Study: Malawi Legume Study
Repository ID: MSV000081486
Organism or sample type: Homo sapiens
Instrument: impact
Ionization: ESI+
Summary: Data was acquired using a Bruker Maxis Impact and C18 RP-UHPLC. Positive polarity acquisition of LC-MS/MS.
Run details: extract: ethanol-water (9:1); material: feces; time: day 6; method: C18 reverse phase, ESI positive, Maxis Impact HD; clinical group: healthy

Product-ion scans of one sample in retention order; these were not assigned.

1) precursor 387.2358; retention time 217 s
ABUNDANT (> 40 %) at m/z 387.2374.
LESS ABUNDANT (10–40 %) at m/z 335.2321,253.1915,168.8640,280.1359,338.8654,108.0437,353.9622,371.2582,311.9515,287.1106,363.2445,366.8528,122.0303,230.9356,294.1324,363.1895,263.8699,375.2277,339.0879,357.1172,227.1540,382.4706.
LOW ABUNDANCE (≤ 10 %) at m/z 312.8892,124.0758,149.0210,242.9613,300.9198.

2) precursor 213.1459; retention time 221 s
ABUNDANT (> 40 %) at m/z 213.1463.
LESS ABUNDANT (10–40 %) at m/z 109.0402,162.0093,167.9531.
LOW ABUNDANCE (≤ 10 %) at m/z 77.0242,178.9066,125.9867,198.0289,207.0303,177.0764,143.9956,206.9389,149.9380,184.9367,202.9859,162.9909,195.1384.

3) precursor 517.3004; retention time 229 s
ABUNDANT (> 40 %) at m/z 462.2637,480.2818,463.2687,126.0236.
LESS ABUNDANT (10–40 %) at m/z 337.2588,498.2902,208.0604,464.9728,227.1429,464.2688,274.8446,368.1853,465.3014,165.0591,338.2568,481.2638,287.1410,169.1035,221.1392,365.8924,464.3776,228.1368,254.0576,277.0937,145.0943,245.1562,281.0058,455.1476.

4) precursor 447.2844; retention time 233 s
ABUNDANT (> 40 %) at m/z 445.2330,355.1068,423.5202,276.9586,249.0951,371.1741,281.8685,297.1434,302.9267,252.1935,167.0153,112.0844,255.9683,276.8891,409.1048,395.2969,264.0134,399.0549,318.9063,320.9850,359.0196,176.9617,178.0532,289.0091,309.1994,390.0273,364.9274,239.0545.

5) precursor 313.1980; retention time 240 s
ABUNDANT (> 40 %) at m/z 313.1977,149.0619.
LOW ABUNDANCE (≤ 10 %) at m/z 271.1590,208.9873,282.9244,206.8082,305.1715,255.0549,293.1999,306.9477,311.3128,134.9894,242.0506,85.0286,247.0886,255.1632,157.0502,165.0689,267.0791,177.1643,192.9112,273.9206,309.0146,267.2895,305.9479,304.8932.

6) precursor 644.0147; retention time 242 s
ABUNDANT (> 40 %) at m/z 644.0180.
LESS ABUNDANT (10–40 %) at m/z 641.0042,582.0641,137.0344,517.8854,566.9798,266.1200,316.0438,555.9604,590.9445,508.7352,532.4251.
LOW ABUNDANCE (≤ 10 %) at m/z 476.5793,546.6430,237.0095,249.1056,372.9783,443.8959,277.1648,501.0557,599.8460,155.0951,205.9025,238.0207,394.9492,530.0488,557.1422,563.4092.

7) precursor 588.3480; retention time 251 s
ABUNDANT (> 40 %) at m/z 133.0868,89.0600,177.1111.
LESS ABUNDANT (10–40 %) at m/z 144.0775,188.1045,232.1280,87.0462,221.1339,124.0811,166.0903,210.1122,178.1134,254.1389,102.0664,126.0444,155.0990,207.0529,309.8383,117.0930,292.9019,309.1730,302.1804,420.2231,328.6687,356.2624,360.4403,322.1872,258.8838.

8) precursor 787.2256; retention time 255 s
ABUNDANT (> 40 %) at m/z 89.0611,133.0871,177.1076.
LESS ABUNDANT (10–40 %) at m/z 87.0463,265.1678,221.1367,146.0921,243.1622,199.1259,80.0553,397.2443,102.0679,459.2747,131.0686,315.1990,130.0858,785.6813,323.8765,124.0801,366.2124,168.1053,235.7942,295.1963,365.2322,669.7702.
LOW ABUNDANCE (≤ 10 %) at m/z 278.1734,503.1163,785.2136.

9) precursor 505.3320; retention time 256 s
ABUNDANT (> 40 %) at m/z 505.3350.
LOW ABUNDANCE (≤ 10 %) at m/z 133.0836,485.1279,313.2047,429.2772,446.0880,483.4676,399.0875,404.1376,121.0731,211.1302,241.0311,146.0964,155.0991,89.0601,144.0775,227.0967,432.3650,435.8679,188.0823,318.9317,439.3138,87.0474,177.0863,322.8546,352.0200,406.1283,441.0784.

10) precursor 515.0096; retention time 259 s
ABUNDANT (> 40 %) at m/z 89.0606,133.0860,177.1112,124.0819,102.0668.
LESS ABUNDANT (10–40 %) at m/z 144.0741,80.0563,188.1039,233.7926,512.2628,221.1390,174.0695,168.1065,155.0977,166.0892,210.1167,134.0848,137.0643,279.8169,505.6033,491.7630,321.2551,175.0880.
LOW ABUNDANCE (≤ 10 %) at m/z 117.0928,146.0903,196.0817,264.8830,329.9225.

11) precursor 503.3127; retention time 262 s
ABUNDANT (> 40 %) at m/z 503.3149.
LESS ABUNDANT (10–40 %) at m/z 89.0595,207.0546,124.0788,236.1167,219.1750,137.0678,455.9997,80.0558,177.0138,246.3024,155.1015,495.9221.
LOW ABUNDANCE (≤ 10 %) at m/z 144.0699,204.0670,133.0820,335.1418,174.0727,209.0744,225.0638,144.1862,427.9785,500.4642,159.0985,167.0156,265.1358,122.0599,191.0426.

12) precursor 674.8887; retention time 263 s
ABUNDANT (> 40 %) at m/z 133.0834,89.0584,177.1095.
LESS ABUNDANT (10–40 %) at m/z 221.1362,168.1039,102.0663,87.0422,124.0791,199.1221,188.1006,146.0900,232.1250,166.0894,144.0751,265.1622,155.0955.
LOW ABUNDANCE (≤ 10 %) at m/z 254.1328,210.1133,80.0561,131.0652,235.7898,243.1510,320.1940,212.1264,117.0882,237.1377,243.1159,90.0638.

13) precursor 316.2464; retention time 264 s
ABUNDANT (> 40 %) at m/z 316.2430,149.0584.
LESS ABUNDANT (10–40 %) at m/z 85.0285,314.6802.
LOW ABUNDANCE (≤ 10 %) at m/z 301.9931,302.0977,275.9300,184.0662,287.0584,278.9294,154.9326,233.9672,257.1740,76.0365,86.0349,188.0801,207.1290,178.9480,251.0321,186.0735,209.0131,200.9899,299.1312,239.9309,275.1604,187.0248,299.0569,210.8956.

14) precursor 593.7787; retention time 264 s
ABUNDANT (> 40 %) at m/z 89.0595,133.0847,124.0801,177.1103,221.1368,80.0553.
LESS ABUNDANT (10–40 %) at m/z 155.0966,146.0928,102.0677,166.0891,144.0782,168.1052,188.0994,87.0421,199.1202,265.1633,232.1244,210.1117,175.0886,143.0701,193.1128,320.1801.
LOW ABUNDANCE (≤ 10 %) at m/z 164.0968,196.0818,207.7916,117.0876,186.1173,551.3046.

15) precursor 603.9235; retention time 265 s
ABUNDANT (> 40 %) at m/z 133.0865,89.0601,146.0956.
LESS ABUNDANT (10–40 %) at m/z 177.1125,124.0810,80.0547,221.1388,168.1073,102.0690,199.1274,190.1216,155.0981,87.0462,243.1490,166.0880,254.1437.
LOW ABUNDANCE (≤ 10 %) at m/z 210.1154,212.1353,265.1490,117.0907,113.0577,188.1030,525.2971,164.1096,175.0923,569.3100,203.1272,208.1269.

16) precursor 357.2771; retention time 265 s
ABUNDANT (> 40 %) at m/z 357.2751.
LESS ABUNDANT (10–40 %) at m/z 355.2840,147.1198,224.9443,93.0628,215.1775,163.1528,355.2054.
LOW ABUNDANCE (≤ 10 %) at m/z 258.9661,347.1881,149.1302,167.0188,222.0432,308.0820,175.1474,293.9449,313.0986,140.0688,225.1060,247.2046,90.9767,175.1070,189.1282,121.0238,170.9970,201.1623,218.1510,246.9103.

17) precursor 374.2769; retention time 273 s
ABUNDANT (> 40 %) at m/z 355.2627.
LESS ABUNDANT (10–40 %) at m/z 356.2661,239.1798.
LOW ABUNDANCE (≤ 10 %) at m/z 374.2760,245.1532,254.2032,145.1008,159.1167,199.1486,213.1632,337.2495,273.1850,357.2721,227.1790.

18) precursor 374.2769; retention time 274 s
ABUNDANT (> 40 %) at m/z 355.2634.
LESS ABUNDANT (10–40 %) at m/z 356.2673,374.2766.
LOW ABUNDANCE (≤ 10 %) at m/z 239.1800,245.1531,254.2025,337.2512,199.1477,159.1164,213.1624,145.1016,273.1838,185.1335,227.1798,357.2735.

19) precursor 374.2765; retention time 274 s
ABUNDANT (> 40 %) at m/z 355.2628.
LESS ABUNDANT (10–40 %) at m/z 356.2682.
LOW ABUNDANCE (≤ 10 %) at m/z 239.1791,337.2514,374.2758,245.1515,213.1632,159.1169,145.1010.

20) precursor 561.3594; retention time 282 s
ABUNDANT (> 40 %) at m/z 561.3593.
LESS ABUNDANT (10–40 %) at m/z 517.2698,559.2839,312.9016.
LOW ABUNDANCE (≤ 10 %) at m/z 195.0300,144.0705,241.9207,544.1727,445.9944,512.5991,552.2158,501.8989,80.0514,412.4993,515.0256,207.9675,421.1741,501.0092,128.0614,293.9297,235.0725,474.3772,511.8408,547.1899,178.9982,251.9514,135.0854,337.0533.

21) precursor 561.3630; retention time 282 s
ABUNDANT (> 40 %) at m/z 561.3660.
LESS ABUNDANT (10–40 %) at m/z 89.0600,177.1183,481.4210,407.1470,269.9679.
LOW ABUNDANCE (≤ 10 %) at m/z 505.8657,279.1277,326.9336,374.8960,513.1395,465.8608,184.0708,550.4950,115.0757,504.9785,146.0891,368.3212,386.9741,518.4563,257.2491,264.2661,268.9675,332.9355,367.1913,383.3125,387.2340,437.2323.

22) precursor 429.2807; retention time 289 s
ABUNDANT (> 40 %) at m/z 429.2829.
LESS ABUNDANT (10–40 %) at m/z 407.3059,374.1522.
LOW ABUNDANCE (≤ 10 %) at m/z 307.0142,294.8752,288.9356,405.0087,105.0320,133.0625,213.1702,229.0720,204.9311,281.1040,343.1666,382.0005,327.0031,251.0356,163.0054,407.0967,339.2319,346.8907,252.2361.

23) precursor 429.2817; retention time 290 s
ABUNDANT (> 40 %) at m/z 429.2828.
LESS ABUNDANT (10–40 %) at m/z 406.0110,265.0143.
LOW ABUNDANCE (≤ 10 %) at m/z 213.1700,305.0965,352.0011,424.1489,369.1831,407.0693,243.8599,344.0254,375.9699,347.0105,291.1106,305.0387,258.9386,259.1072,343.0555,378.0502,396.1360,408.0567,247.9348,198.0255,426.0072,318.8941,348.9753,410.1200,284.0992.

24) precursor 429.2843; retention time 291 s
ABUNDANT (> 40 %) at m/z 429.2845.
LESS ABUNDANT (10–40 %) at m/z 187.0996,175.1561,179.0795,387.2334,314.9594.
LOW ABUNDANCE (≤ 10 %) at m/z 413.3091,365.0807,182.8113,164.9184,347.0184,265.0189,383.3280,310.2260,140.9117,173.0947,220.0282,341.2348,372.1452,250.9178,237.0254,427.3352,195.0283,295.1520,299.1369,427.0982,186.9124,295.0438.

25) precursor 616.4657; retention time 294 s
ABUNDANT (> 40 %) at m/z 616.4699,393.9699,269.9389,274.9316,287.9423,102.0670,351.9561,247.9443,283.9359,413.9759,175.1360,183.9549,232.9155,265.9451,411.9788.
LESS ABUNDANT (10–40 %) at m/z 117.0891,455.9924,488.5712,243.9373,539.9990,558.0195,291.9370,331.9485,245.9321,609.1594,204.9676,242.9278,170.9712.

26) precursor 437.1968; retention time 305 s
ABUNDANT (> 40 %) at m/z 437.1932.
LOW ABUNDANCE (≤ 10 %) at m/z 175.0802,339.2229,398.0203,325.1192,245.0742,280.1629,413.4738,299.2499,392.1620,86.0879,258.9373,323.1865,354.0321,379.2009,135.0808,358.2115,177.0562,333.1246,151.0786,435.2218,357.2316,170.9916,225.0367,256.9711,393.8858,399.0700.

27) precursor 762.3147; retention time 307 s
ABUNDANT (> 40 %) at m/z 475.1712,299.1400.
LESS ABUNDANT (10–40 %) at m/z 300.1472,271.1431,687.4893,283.1120,336.2173.
LOW ABUNDANCE (≤ 10 %) at m/z 191.1771,241.1309,762.3199,677.0206,708.4723,348.8764,180.1013,328.8625,318.1132,224.0986,301.1433,562.8125,301.9866,331.1811,676.9795,744.0465,140.0681,258.1380,710.0484,135.9796,564.8890.

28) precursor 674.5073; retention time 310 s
ABUNDANT (> 40 %) at m/z 674.5048.
LESS ABUNDANT (10–40 %) at m/z 233.1741,117.0912,657.4712,175.1292,642.5116,184.0758,295.0950,546.2181,659.4932,661.3723,480.4243,573.0397,133.0855,528.7752,671.2223,653.0410,671.7575,226.0181,324.2606,626.2152,410.8503,609.3974,610.0421,632.2809,635.0306,225.0305,515.3179.

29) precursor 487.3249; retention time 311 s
ABUNDANT (> 40 %) at m/z 487.3237.
LESS ABUNDANT (10–40 %) at m/z 445.2755.
LOW ABUNDANCE (≤ 10 %) at m/z 329.1261,391.0887,186.9776,349.1701,431.9872,485.3371,299.2612,460.9445,445.1504,240.2648,191.1013,208.9796,386.0530,256.9743,444.4623,219.1194,451.0287,87.0454,98.9822,145.0066,416.9511,98.9985,194.0412,401.9739,116.0688,433.0673.

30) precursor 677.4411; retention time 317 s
ABUNDANT (> 40 %) at m/z 677.4453.
LESS ABUNDANT (10–40 %) at m/z 604.4416,337.1080,538.5016,599.0446.
LOW ABUNDANCE (≤ 10 %) at m/z 515.4226,675.4879,641.0865,181.0319,420.9911,419.0565,523.6652,440.7834,510.9735,657.0261,177.0983,216.0761,617.0387,659.0564,261.1389,188.0732,343.0152,354.9902,662.5060,462.7371,525.9428,556.5174,644.2691.

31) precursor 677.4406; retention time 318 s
ABUNDANT (> 40 %) at m/z 677.4423.
LOW ABUNDANCE (≤ 10 %) at m/z 637.0193,537.4896,176.9327,329.1161,401.1729,220.0256,573.0386,279.0520,375.1703,546.1230,168.0480,628.3843,675.9089,125.0871,305.0039,345.1084,610.9637,674.5286,269.8109,363.2417,395.4402,592.9963,638.1288,221.1286,358.9300,484.9731,542.0399.

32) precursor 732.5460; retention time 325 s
ABUNDANT (> 40 %) at m/z 732.5397,660.9785,251.9194,620.8684,555.1622,579.9834,264.2655,718.1200,713.0298,282.2786,695.6852.
LESS ABUNDANT (10–40 %) at m/z 271.0724,258.0154,485.9792,233.1730,332.9794,421.9909,292.0334,319.9446,427.0009,646.4014,277.0476,441.0914,506.9047,617.0147,142.0951,474.6555,706.9946.

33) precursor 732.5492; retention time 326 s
ABUNDANT (> 40 %) at m/z 732.5395,175.1348,99.0783.
LESS ABUNDANT (10–40 %) at m/z 730.9830,731.0311,117.0941,680.9850,161.1000,124.0777,715.5201,357.0127,289.1390,382.9138,447.0934,456.1484,664.1080,436.2207,645.5081,176.1271,343.2292,419.2256,597.8092,137.0041,379.1478,595.0530,184.0675,639.9962,711.3723.

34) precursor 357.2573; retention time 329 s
ABUNDANT (> 40 %) at m/z 357.2589.
LESS ABUNDANT (10–40 %) at m/z 314.9503,217.1857.
LOW ABUNDANCE (≤ 10 %) at m/z 85.0239,175.1413,180.9325,182.2071,259.9900,355.0214,76.9440,160.0679,249.0583,310.9769,326.8922,231.0269,242.1019,296.0692,277.8890,341.2434,355.3152.

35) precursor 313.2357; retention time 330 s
ABUNDANT (> 40 %) at m/z 313.2339.
LESS ABUNDANT (10–40 %) at m/z 149.0578.
LOW ABUNDANCE (≤ 10 %) at m/z 311.1716,285.9234,303.0695,105.0452,227.0665,227.1763,295.2221,292.9596,247.0720,287.9640,157.1179,204.9282,277.0993,239.0023,255.1160,107.0834,117.9911,225.0460,279.1258,279.2319,287.0718.

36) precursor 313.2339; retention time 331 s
ABUNDANT (> 40 %) at m/z 313.2327.
LESS ABUNDANT (10–40 %) at m/z 149.0603.
LOW ABUNDANCE (≤ 10 %) at m/z 259.0771,311.1442,288.9050,222.9097,250.9521,237.1055,250.8580,173.1246,149.1016,168.0192,186.7725,211.0264,288.0350,290.0349,311.2448,162.9886,257.1774,150.0653,175.0967,256.0675,290.9044,287.0155,296.2605,302.0819,111.0573,147.0642.

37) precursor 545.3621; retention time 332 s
ABUNDANT (> 40 %) at m/z 545.3688.
LESS ABUNDANT (10–40 %) at m/z 482.1716,362.3989,366.8766,504.1420,254.9472,503.3083,515.5104.
LOW ABUNDANCE (≤ 10 %) at m/z 399.2700,296.9685,431.2076,511.5209,162.1190,353.3155,471.0164,503.0346,179.0105,393.0308,298.1103,531.5567,533.6666,485.1450,206.9250,407.2189,421.0855,91.0003,342.8475,496.9114.

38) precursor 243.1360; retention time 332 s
ABUNDANT (> 40 %) at m/z 243.1358.
LOW ABUNDANCE (≤ 10 %) at m/z 158.9997,230.8565,136.9801,212.9530,183.0982,240.0192,153.0177,123.1133,195.0401,239.0683,177.0561,175.0301,160.9526,141.1222,211.0669,194.9479,215.0122.

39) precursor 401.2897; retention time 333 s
ABUNDANT (> 40 %) at m/z 401.2869.
LESS ABUNDANT (10–40 %) at m/z 399.3105,346.9895.
LOW ABUNDANCE (≤ 10 %) at m/z 376.9798,181.0149,85.0999,340.2141,349.0017,266.9637,221.0278,270.9917,362.1338,274.9655,300.0739,341.2307,186.8759,116.9959,337.7293,366.8699,264.0797,292.2334,212.0381,221.9518,243.0841,296.9708,357.2408,358.1482,136.0085.

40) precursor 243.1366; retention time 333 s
ABUNDANT (> 40 %) at m/z 243.1348.
LESS ABUNDANT (10–40 %) at m/z 169.9995,190.9358,155.0025,219.9636.
LOW ABUNDANCE (≤ 10 %) at m/z 157.0462,240.9355,84.9578,193.0538,198.0807,196.9861,118.0844,153.0867,112.0534.

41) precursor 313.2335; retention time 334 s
ABUNDANT (> 40 %) at m/z 313.2345,149.0590.
LOW ABUNDANCE (≤ 10 %) at m/z 272.9814,280.1029,181.0661,227.1397,263.0860,187.1155,157.9998,287.0250,311.1713,296.9412,197.0825,254.1425,270.0992,286.0703,246.0350,219.1162,188.1409.

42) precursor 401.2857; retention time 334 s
ABUNDANT (> 40 %) at m/z 401.2885.
LESS ABUNDANT (10–40 %) at m/z 399.3154.
LOW ABUNDANCE (≤ 10 %) at m/z 309.1456,377.0015,276.9447,351.0697,245.2489,367.7364,242.8810,289.8691,162.0119,222.0171,335.9958,211.2081,213.0686,214.9586,247.9675,320.1975,381.9918,382.0156,222.9825,279.0186,377.2102,328.9234,349.6580,138.0948,377.9309,380.1216.

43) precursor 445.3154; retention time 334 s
ABUNDANT (> 40 %) at m/z 445.3133.
LOW ABUNDANCE (≤ 10 %) at m/z 443.3174,411.0717,219.0117,421.0749,202.0129,283.2841,136.0782,404.0605,328.2928,111.1139,252.8571,295.0094,401.1688,170.8723,273.0095,304.9554,419.1735,144.0035,245.0141,388.9496,291.0186,305.9597,412.4863.

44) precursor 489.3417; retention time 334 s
ABUNDANT (> 40 %) at m/z 489.3385.
LESS ABUNDANT (10–40 %) at m/z 442.1846,487.7977,468.4988,419.1828,366.2637,382.6504,432.2311,460.0525.
LOW ABUNDANCE (≤ 10 %) at m/z 386.4713,468.3779,283.0645,117.9942,149.0586,227.0314,387.9425,241.8851,133.0679,426.5091,421.1740,308.9423,407.0588,351.9229,406.9630,209.1212,345.7780,375.0285,437.1921.

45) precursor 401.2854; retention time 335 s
ABUNDANT (> 40 %) at m/z 401.2895.
LESS ABUNDANT (10–40 %) at m/z 399.3085,213.0017,271.1180.
LOW ABUNDANCE (≤ 10 %) at m/z 147.1166,349.9399,220.9617,346.9952,389.0081,134.9290,311.1679,339.1983,354.8861,187.0911,399.0363,249.0385,368.2703,99.9852,162.1064,177.0198,309.9124,327.1083,111.9938,205.0582,258.9276,399.2370,162.9664,274.9292.

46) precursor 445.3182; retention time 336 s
ABUNDANT (> 40 %) at m/z 445.3124.
LESS ABUNDANT (10–40 %) at m/z 277.2580,409.2159,352.9643.
LOW ABUNDANCE (≤ 10 %) at m/z 171.1140,119.0840,253.9423,443.3344,230.9503,295.2209,315.9277,328.0086,187.0740,233.1101,318.2441,176.8937,184.9627,218.9475,272.9059,390.4305,95.0871,243.0864,265.9986,397.1801,428.3165,439.1933,207.9949,326.3018.

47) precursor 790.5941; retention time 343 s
ABUNDANT (> 40 %) at m/z 790.5941,735.4965.
LESS ABUNDANT (10–40 %) at m/z 529.7147,780.5755,632.2031,169.0435,668.5220,124.9963,439.0305,640.8726,747.0251,80.9447,185.0341,319.9915,461.0251,580.6053,168.0334,391.0818,627.7916,488.0095,307.0993,350.0536,742.9918,249.1284,274.9939,425.2968,440.7857,508.8173.

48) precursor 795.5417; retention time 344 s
ABUNDANT (> 40 %) at m/z 795.5427.
LOW ABUNDANCE (≤ 10 %) at m/z 425.0534,282.1957,365.0036,486.3579,263.0099,522.8168,391.0696,726.1993,767.8476,394.3736,729.9457,458.2564,552.0303,658.6554,777.3759,137.0045,592.1004,637.3609,129.1021,604.7993,214.8414,334.0264,679.4549,641.2431,234.1779,395.0464,732.0327.

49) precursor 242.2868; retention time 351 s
ABUNDANT (> 40 %) at m/z 242.2850.
LOW ABUNDANCE (≤ 10 %) at m/z 203.0093,226.9675,217.9998,180.0012,190.0608,216.8766,207.0266,161.0054,237.9958.

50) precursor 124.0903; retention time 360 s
ABUNDANT (> 40 %) at m/z 124.0881.
LOW ABUNDANCE (≤ 10 %) at m/z 84.9610,102.0352,113.0276,83.0585.

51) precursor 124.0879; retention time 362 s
ABUNDANT (> 40 %) at m/z 124.0875.
LOW ABUNDANCE (≤ 10 %) at m/z 84.9637,113.9649.
